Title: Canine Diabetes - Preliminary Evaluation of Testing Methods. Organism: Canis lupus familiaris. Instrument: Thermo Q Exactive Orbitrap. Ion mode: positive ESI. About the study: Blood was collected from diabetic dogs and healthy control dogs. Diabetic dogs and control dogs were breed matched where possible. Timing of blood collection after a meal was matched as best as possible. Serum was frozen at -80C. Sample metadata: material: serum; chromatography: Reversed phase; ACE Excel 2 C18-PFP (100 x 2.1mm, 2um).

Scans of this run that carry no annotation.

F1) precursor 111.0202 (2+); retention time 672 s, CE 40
87.0041 999
97.0096 781
88.0041 593
113.9637 322
96.0093 278
115.9639 264
131.9740 251
76.5151 219
98.0073 186
85.5204 82

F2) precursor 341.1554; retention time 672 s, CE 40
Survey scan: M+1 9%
101.0195 999
121.0621 963
123.0406 957
300.9755 899
119.1287 848
181.2299 845

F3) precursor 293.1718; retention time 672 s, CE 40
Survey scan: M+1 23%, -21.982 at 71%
105.5729 999
229.3766 902
120.4328 844
113.6105 812
194.8360 788
77.7516 760
54.4717 751
52.0161 721

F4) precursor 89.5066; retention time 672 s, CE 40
72.0809 999
56.9650 695
72.0445 536
55.0545 220

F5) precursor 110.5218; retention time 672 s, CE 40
87.0041 999
97.0096 623
88.0043 373
96.0093 281
106.0145 126
72.9372 57
56.9650 49
74.9977 49
108.9583 32

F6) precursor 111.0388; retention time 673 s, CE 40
87.0039 999
97.0095 793
88.0042 514
98.0076 218
96.0095 110
89.0019 110
106.0147 108
56.9652 95
72.9372 60
52.0175 43

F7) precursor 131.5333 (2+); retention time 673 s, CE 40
97.0095 999
88.0042 582
98.0072 267
99.5120 222
133.9744 177
115.9638 168
87.0040 151
106.0146 138
89.0020 133
108.5174 112

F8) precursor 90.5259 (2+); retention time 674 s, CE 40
56.9651 999
85.0221 568
60.5175 540
133.7309 508
160.9253 475
116.0413 470
62.8571 462
97.1434 440

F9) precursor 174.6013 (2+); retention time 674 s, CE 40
84.9597 999
151.9403 943
136.5807 765
146.0599 613
210.7176 588
115.3367 566
186.8634 548
56.9651 542
81.0698 525
201.1668 524

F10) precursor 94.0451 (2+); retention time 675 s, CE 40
71.0291 999
80.0344 594
59.5214 197
71.5296 145
68.5266 139
82.5371 103
72.0280 87
80.5352 63
100.0244 52
91.5425 42

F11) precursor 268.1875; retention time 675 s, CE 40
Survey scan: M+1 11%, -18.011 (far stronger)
268.1879 999
250.1777 677
87.0139 80
169.0179 79
210.0190 78
114.0148 70

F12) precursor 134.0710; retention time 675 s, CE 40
99.0060 999
90.0005 635
134.0704 347
100.0056 345
98.0073 341
119.9572 196
91.0007 172
108.0115 159
71.0291 93
120.9645 86

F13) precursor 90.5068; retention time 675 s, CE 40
56.9652 999
76.5154 693
67.5103 657
65.1688 503

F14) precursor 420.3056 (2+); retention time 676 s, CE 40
89.0596 999
59.0494 265
143.1183 199
68.6046 198
303.2547 190
334.7870 187
158.1954 186
219.1923 179
278.7569 178
318.0848 173

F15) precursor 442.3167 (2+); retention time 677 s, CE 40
89.0597 999
539.5123 330
424.3972 267
535.8582 265
67.6992 245
280.9864 231
312.9139 230
220.5266 223
217.2385 222
163.0903 220

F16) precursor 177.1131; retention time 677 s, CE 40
74.0237 999
88.0393 701
177.1135 173
136.0726 152

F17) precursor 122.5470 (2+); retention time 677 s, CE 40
88.0231 999
79.0179 786
56.9650 781
76.5152 365
67.5100 355
58.5047 92
97.0285 89
70.0125 73
99.5309 68
90.5258 58

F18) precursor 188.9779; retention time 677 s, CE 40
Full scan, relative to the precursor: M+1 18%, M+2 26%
120.9644 999
107.0602 993
159.3098 764
61.2077 685
185.4801 677
57.7424 664
106.1705 657
61.8352 636
160.7763 633
165.2289 611

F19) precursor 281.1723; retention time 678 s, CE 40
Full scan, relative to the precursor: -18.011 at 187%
140.0019 999
58.4521 957
127.9806 926
87.8800 874
61.4017 808

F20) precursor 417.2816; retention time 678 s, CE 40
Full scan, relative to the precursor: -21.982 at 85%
417.2843 999
90.6798 265
327.8946 243
69.7916 225
180.4340 220
59.6830 210
143.6629 210
92.5751 191
50.2748 181

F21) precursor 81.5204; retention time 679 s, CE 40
54.0341 999
56.9650 232
68.3959 226

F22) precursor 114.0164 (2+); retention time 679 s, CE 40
71.0291 999
80.0343 579
82.5370 182
59.5213 116
68.5265 84
91.0010 70
71.5296 69
91.5421 50
74.0600 47
100.0244 36

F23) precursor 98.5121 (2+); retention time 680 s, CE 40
57.0451 999
57.0532 403
72.0445 218
56.0499 172
56.9651 170
70.6639 90
156.9534 90
53.8738 84
81.8796 84
89.8060 79

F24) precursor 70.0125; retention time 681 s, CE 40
69.0449 999
70.0652 123
70.0289 65
70.0481 64
70.0399 44

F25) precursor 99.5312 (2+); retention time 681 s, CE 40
83.0125 999
72.0443 971
136.0014 800
58.0655 795
92.8753 781
65.7945 756
121.2508 731
92.0817 711
75.8519 695
72.6496 678

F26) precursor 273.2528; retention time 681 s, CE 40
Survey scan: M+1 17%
95.0856 999
107.5705 880
92.9348 857
96.1565 849
149.1721 796
62.4757 776
53.4109 764
52.6318 764
51.3127 749

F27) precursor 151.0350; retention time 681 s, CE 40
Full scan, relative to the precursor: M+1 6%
97.0095 999
88.0042 796
115.9634 205
106.0146 190
133.9745 162
100.0243 142
105.0032 116
111.0202 109
128.0192 60
87.0040 59

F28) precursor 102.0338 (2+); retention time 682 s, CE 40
56.9651 999
60.0448 992
76.5151 639
67.5100 425
88.0231 381
79.0179 268
59.0607 179
61.0398 157
85.5203 85
58.5049 83

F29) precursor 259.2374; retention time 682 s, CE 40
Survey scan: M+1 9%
95.0856 999
81.0700 674
55.0546 668
172.9520 637
228.1969 604
114.9967 470
115.0038 444

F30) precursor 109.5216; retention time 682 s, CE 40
87.0041 999
96.0092 281
74.9977 87
72.9370 63
86.0064 59
77.9987 53
84.0027 43
90.9474 38
71.9404 27
98.0133 23

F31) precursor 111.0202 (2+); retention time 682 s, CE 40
87.0041 999
97.0096 987
88.0040 642
113.9634 365
96.0092 242
115.9638 239
98.0073 237
106.0146 221
76.5151 219
133.9751 198

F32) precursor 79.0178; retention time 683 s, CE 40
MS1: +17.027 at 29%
52.0186 999
60.0448 419
76.5155 161
70.8927 148

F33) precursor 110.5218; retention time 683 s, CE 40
87.0041 999
97.0096 527
88.0041 444
96.0092 251
72.9372 51
106.0145 49
108.9580 34
74.9976 30
90.9128 26
56.9651 24

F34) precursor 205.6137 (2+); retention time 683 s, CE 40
129.5361 999
146.0595 435
120.5308 415
142.5256 361
107.0598 325
120.0806 322
176.1410 316
138.5426 309
111.5257 285
319.5910 271

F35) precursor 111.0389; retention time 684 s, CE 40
87.0041 999
97.0095 928
88.0039 684
96.0094 362
98.0072 128
72.9372 109
106.0150 102
89.0021 85
107.9999 63
56.9649 55

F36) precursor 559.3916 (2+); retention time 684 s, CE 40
89.0596 999
87.0441 141
521.7750 125
145.1227 116
437.2532 113
480.9373 112
79.6029 110
348.4821 109
447.5703 103
111.3938 99

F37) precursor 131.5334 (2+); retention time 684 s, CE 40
97.0096 999
88.0041 599
98.0072 278
99.5121 237
115.9638 175
133.9745 174
89.0021 141
106.0146 127
108.5175 109
87.0040 107

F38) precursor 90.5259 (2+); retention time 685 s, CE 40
56.9650 999
82.1395 720
105.7907 641
102.0163 584
53.1201 573

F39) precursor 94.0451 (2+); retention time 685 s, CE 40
71.0291 999
80.0344 519
59.5214 165
71.5298 148
68.5266 132
82.5371 107
80.5349 80
72.0280 62
81.0330 49
62.0238 43

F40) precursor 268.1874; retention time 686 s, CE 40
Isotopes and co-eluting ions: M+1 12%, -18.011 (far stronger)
268.1876 999
250.1767 439
56.9651 371
132.0818 276
177.9675 270
103.0540 262
96.0582 256
231.9821 255
214.1420 253
86.8930 231

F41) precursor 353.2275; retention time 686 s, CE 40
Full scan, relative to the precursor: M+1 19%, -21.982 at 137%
353.2284 999
230.1402 304
121.2167 176
136.1164 173
157.6508 171
53.1697 170
54.2143 145
51.2357 143
83.2357 143
54.1388 132

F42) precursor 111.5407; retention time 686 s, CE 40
97.0095 999
88.0043 588
98.0072 431
89.0021 276
106.0149 127
56.9650 103
79.8735 57
61.0292 47

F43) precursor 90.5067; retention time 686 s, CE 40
56.9652 999
72.5805 554
59.5250 489
52.2174 481

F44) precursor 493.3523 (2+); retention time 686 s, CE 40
89.0597 999
133.0859 159
900.7507 134
485.4271 107
199.6837 107
83.6787 104
83.0459 99
85.0393 94

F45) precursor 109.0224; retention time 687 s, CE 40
87.0040 999
96.0094 286
74.9978 139
86.0063 82
84.0029 59
72.9370 36
98.0137 36
71.9404 36
90.9477 33
77.9987 33

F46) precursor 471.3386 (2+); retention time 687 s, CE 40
89.0596 999
145.1219 154
87.0440 122
101.0960 117
804.6890 113
745.6610 110
500.6428 105
133.0854 105
345.4325 101
727.7278 90

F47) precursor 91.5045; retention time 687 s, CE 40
73.6358 999
70.2941 890
57.8677 809

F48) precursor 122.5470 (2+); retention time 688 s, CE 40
88.0231 999
56.9650 718
79.0179 695
76.5152 369
67.5099 319
58.5047 90
97.0285 89
99.5309 75
70.0126 60
90.5259 59

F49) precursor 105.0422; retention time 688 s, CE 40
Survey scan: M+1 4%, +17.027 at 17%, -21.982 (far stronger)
105.0450 999
64.0161 683
60.9580 638
90.0199 175
58.0655 165
81.0141 136
90.8597 82

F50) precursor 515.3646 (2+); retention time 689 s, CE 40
89.0597 999
145.1227 164
101.0964 159
482.1835 149
385.3124 147
311.1285 143
133.0859 140
151.4088 137
73.0286 136
86.8632 126

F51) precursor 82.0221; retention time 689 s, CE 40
74.0602 999
56.0497 980
54.0343 828
74.0965 804
56.9651 800
59.0494 541
73.0652 511

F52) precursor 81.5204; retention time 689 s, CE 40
54.0341 999
56.9651 664
69.0934 572
53.9406 496

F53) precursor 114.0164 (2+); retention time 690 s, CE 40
71.0291 999
80.0343 391
82.5371 168
59.5213 83
71.5297 65
68.5265 49
91.0012 39
74.0602 34
118.0353 31
99.0063 30

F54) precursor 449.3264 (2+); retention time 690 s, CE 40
89.0595 999
145.1226 120
133.0855 117
101.0964 93
191.1272 85
302.5064 83
671.1462 80
891.8788 75
80.5636 75
536.5756 73

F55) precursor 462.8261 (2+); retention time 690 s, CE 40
89.0596 999
216.7717 955
768.8982 811
216.4298 794
330.7816 710
145.7760 667
173.7953 655
70.1714 626
239.0959 615
87.7138 588

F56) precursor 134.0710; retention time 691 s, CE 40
99.0059 999
90.0007 775
100.0057 557
119.9570 384
134.0709 366
98.0071 294
91.0008 271
89.0021 198
120.9654 184
108.0116 181

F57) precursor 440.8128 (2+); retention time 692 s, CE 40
89.0595 999
832.1152 404
711.5074 350
595.7565 341
330.7404 284
192.7657 278
295.6103 263
189.1766 262
108.3889 256
67.8254 230

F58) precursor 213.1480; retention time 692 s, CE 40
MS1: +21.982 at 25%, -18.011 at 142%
149.9400 999
90.9033 901
148.9436 255
93.0705 246
77.9421 219

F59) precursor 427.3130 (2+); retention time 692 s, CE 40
89.0596 999
101.0961 118
133.0855 113
353.5905 79
347.0696 77
73.0283 68
112.7301 67
272.9986 66
720.2368 66
347.7075 65

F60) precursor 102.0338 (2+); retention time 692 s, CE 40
60.0447 999
56.9651 778
76.5151 358
88.0232 303
67.5100 297
79.0176 259
59.0606 176
61.0398 175
58.5050 42
85.5204 39
